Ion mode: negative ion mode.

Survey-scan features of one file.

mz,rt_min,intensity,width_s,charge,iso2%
629.622,2.16,9.4e0,9,-,-
393.804,2.18,1.7e1,6,-,-
416.754,2.18,1.1e1,9,-,-
192.882,2.18,1.0e1,10,-,-
299.775,2.19,2.9e1,6,-,-
296.780,2.19,2.2e1,6,-,-
309.770,2.21,2.2e1,5,-,-
508.602,2.21,1.8e1,6,-,-
220.820,2.23,2.8e1,27,-,-
363.710,2.23,2.7e1,8,-,-
219.821,2.23,1.8e1,9,-,-
217.817,2.23,1.2e1,7,-,-
642.582,2.24,1.9e1,7,-,-
527.698,2.24,1.7e1,9,-,-
216.821,2.26,1.5e1,9,-,-
312.774,2.28,2.1e1,9,-,-
365.724,2.28,1.9e1,7,-,-
142.887,2.28,1.9e1,15,-,-
310.766,2.30,3.0e1,4,-,-
403.696,2.31,1.0e1,5,-,-
444.666,2.33,2.1e1,6,-,-
145.892,2.33,2.0e1,62,-,-
451.659,2.33,1.9e1,9,-,-
163.884,2.33,1.7e1,15,-,-
507.598,2.33,1.4e1,8,-,-
440.662,2.35,1.3e1,9,-,-
137.003,2.36,2.9e1,24,-,-
174.892,2.36,1.2e1,9,-,-
102.933,2.36,1.2e1,8,-,-
190.884,2.38,2.6e1,24,-,-
247.931,2.38,2.5e1,20,-,-
148.893,2.38,1.6e1,7,-,-
184.882,2.38,1.5e1,9,-,-
116.922,2.38,9.7e0,15,-,-
361.697,2.40,2.3e1,11,-,-
218.821,2.40,1.9e1,6,-,-
588.571,2.40,1.7e1,7,-,-
444.671,2.41,2.1e1,7,-,-
102.929,2.43,1.7e1,22,-,-
363.707,2.45,2.9e1,7,-,-
142.891,2.48,2.1e1,11,-,-
243.853,2.50,1.9e1,5,-,-
143.891,2.52,2.0e1,16,-,-
450.664,2.55,2.8e1,9,-,-
190.880,2.55,2.3e1,12,-,-
449.667,2.55,1.8e1,13,-,-
363.698,2.57,2.8e1,5,-,-
247.925,2.57,2.2e1,11,-,-
451.669,2.58,2.5e1,12,-,-
542.715,2.58,1.9e1,13,-,-
443.667,2.58,1.8e1,11,-,-
521.658,2.58,1.4e1,9,-,-
436.021,2.58,1.3e1,11,-,-
444.667,2.60,2.4e1,9,-,-
222.820,2.60,1.8e1,11,-,-
163.880,2.62,1.8e1,8,-,-
218.820,2.62,1.7e1,12,-,-
453.653,2.62,1.3e1,8,-,-
248.844,2.62,9.4e0,7,-,-
242.852,2.64,3.0e1,18,-,-
217.823,2.64,1.4e1,7,-,-
234.865,2.64,9.1e0,8,-,-
166.886,2.65,1.4e1,24,-,-
358.712,2.67,2.1e1,16,-,-
188.878,2.67,1.9e1,15,-,-
256.824,2.69,1.9e1,13,-,-
324.744,2.69,1.5e1,7,-,-
394.814,2.70,2.0e1,8,-,-
219.819,2.70,1.6e1,11,-,-
184.884,2.70,1.5e1,9,-,-
429.789,2.70,1.4e1,8,-,-
451.656,2.70,1.4e1,11,-,-
528.684,2.72,1.6e1,7,-,-
101.963,2.74,1.1e1,21,-,-
359.705,2.75,2.3e1,6,-,-
596.627,2.75,1.3e1,11,-,-
448.664,2.77,2.1e1,7,-,-
236.853,2.77,1.6e1,11,-,-
189.878,2.77,1.3e1,14,-,-
436.660,2.79,1.5e1,12,-,-
148.892,2.79,1.5e1,8,-,-
363.707,2.81,2.6e1,10,-,-
368.717,2.81,1.8e1,11,-,-
163.883,2.82,2.4e1,9,-,-
450.669,2.82,2.4e1,7,-,-
270.850,2.82,2.3e1,16,-,-
477.647,2.82,1.7e1,11,-,-
394.803,2.84,1.9e1,7,-,-
220.820,2.86,2.9e1,22,-,-
238.858,2.86,2.1e1,17,-,-
342.839,2.86,1.9e1,13,-,-
596.560,2.86,1.3e1,8,-,-
510.601,2.87,1.3e1,14,-,-
190.879,2.91,2.7e1,9,-,-
418.777,2.91,2.2e1,6,-,-
451.668,2.91,2.1e1,9,-,-
507.603,2.91,1.9e1,10,-,-
216.820,2.91,1.7e1,14,-,-
674.533,2.91,1.4e1,9,-,-
668.532,2.91,9.2e0,8,-,-
202.885,2.92,2.7e1,46,-,-
270.855,2.92,2.7e1,9,-,-
247.931,2.92,2.3e1,13,-,-
340.851,2.92,1.9e1,16,-,-
429.777,2.92,1.8e1,7,-,-
414.733,2.92,1.6e1,8,-,-
245.852,2.92,1.0e1,11,-,-
188.880,2.94,1.9e1,7,-,-
435.664,2.94,1.8e1,8,-,-
239.863,2.94,1.5e1,8,-,-
102.926,2.94,1.2e1,6,-,-
729.524,2.94,7.1e0,7,-,-
219.819,2.96,1.9e1,9,-,-
101.964,2.96,8.1e0,8,-,-
190.882,2.98,2.8e1,13,-,-
217.819,2.98,2.4e1,7,-,-
222.819,2.98,1.9e1,19,-,-
309.767,2.99,2.1e1,6,-,-
394.814,3.01,1.7e1,4,-,-
513.614,3.03,1.5e1,5,-,-
442.666,3.04,1.5e1,8,-,-
506.601,3.09,1.9e1,12,-,-
542.699,3.09,1.7e1,14,-,-
192.880,3.09,1.2e1,18,-,-
394.813,3.11,1.7e1,23,-,-
429.788,3.13,1.9e1,13,-,-
392.803,3.16,2.6e1,6,-,-
247.927,3.16,2.1e1,13,-,-
187.882,3.16,1.7e1,13,-,-
190.879,3.20,2.3e1,16,-,-
234.866,3.20,1.6e1,11,-,-
316.855,3.20,1.4e1,8,-,-
102.930,3.20,1.3e1,9,-,-
390.797,3.21,2.6e1,9,-,-
214.820,3.21,1.5e1,11,-,-
240.855,3.23,3.0e1,12,-,-
142.890,3.23,2.6e1,17,-,-
247.930,3.23,1.9e1,15,-,-
148.895,3.23,1.7e1,7,-,-
188.879,3.23,1.6e1,10,-,-
416.676,3.23,9.6e0,10,-,-
166.884,3.25,1.9e1,22,-,-
434.652,3.26,1.1e1,9,-,-
340.847,3.28,2.3e1,7,-,-
451.660,3.28,1.7e1,20,-,-
137.002,3.30,2.6e1,34,-,-
220.817,3.30,2.0e1,10,-,-
368.728,3.32,2.4e1,10,-,-
446.656,3.35,2.7e1,12,-,-
145.892,3.37,2.2e1,18,-,-
531.685,3.37,1.8e1,6,-,-
429.790,3.38,2.5e1,7,-,-
506.601,3.38,1.5e1,10,-,-
148.896,3.42,1.9e1,16,-,-
494.716,3.42,1.7e1,5,-,-
247.924,3.42,1.6e1,4,-,-
246.846,3.43,2.3e1,8,-,-
102.933,3.43,1.9e1,9,-,-
636.551,3.43,1.3e1,11,-,-
362.703,3.45,2.7e1,8,-,-
270.857,3.45,2.4e1,12,-,-
587.579,3.45,1.7e1,6,-,-
192.880,3.45,1.7e1,8,-,-
388.816,3.49,1.5e1,8,-,-
647.604,3.49,9.1e0,8,-,-
506.589,3.50,1.8e1,8,-,-
363.707,3.54,2.4e1,9,-,-
322.739,3.54,1.9e1,10,-,-
234.863,3.54,1.2e1,10,-,-
260.813,3.54,1.2e1,11,-,-
218.817,3.55,1.6e1,9,-,-
723.529,3.55,8.1e0,6,-,-
429.778,3.57,2.5e1,10,-,-
222.816,3.57,2.3e1,5,-,-
357.712,3.57,1.7e1,8,-,-
452.657,3.57,1.6e1,9,-,-
448.663,3.59,2.3e1,8,-,-
401.798,3.59,2.1e1,5,-,-
146.927,3.59,1.6e1,11,-,-
142.890,3.59,1.5e1,9,-,-
554.635,3.59,1.5e1,8,-,-
435.668,3.59,1.3e1,7,-,-
596.543,3.59,1.0e1,6,-,-
202.884,3.60,2.8e1,15,-,-
270.850,3.60,2.4e1,14,-,-
187.879,3.60,1.9e1,13,-,-
102.929,3.60,1.8e1,5,-,-
538.709,3.60,1.7e1,8,-,-
216.820,3.60,1.7e1,11,-,-
166.881,3.60,1.7e1,13,-,-
217.819,3.60,1.4e1,6,-,-
214.822,3.60,1.4e1,12,-,-
190.881,3.62,2.8e1,15,-,-
299.775,3.64,2.7e1,5,-,-
220.820,3.64,2.6e1,8,-,-
486.672,3.66,1.5e1,5,-,-
116.921,3.66,8.1e0,7,-,-
365.713,3.67,2.7e1,10,-,-
418.776,3.67,1.8e1,14,-,-
270.855,3.69,2.5e1,8,-,-
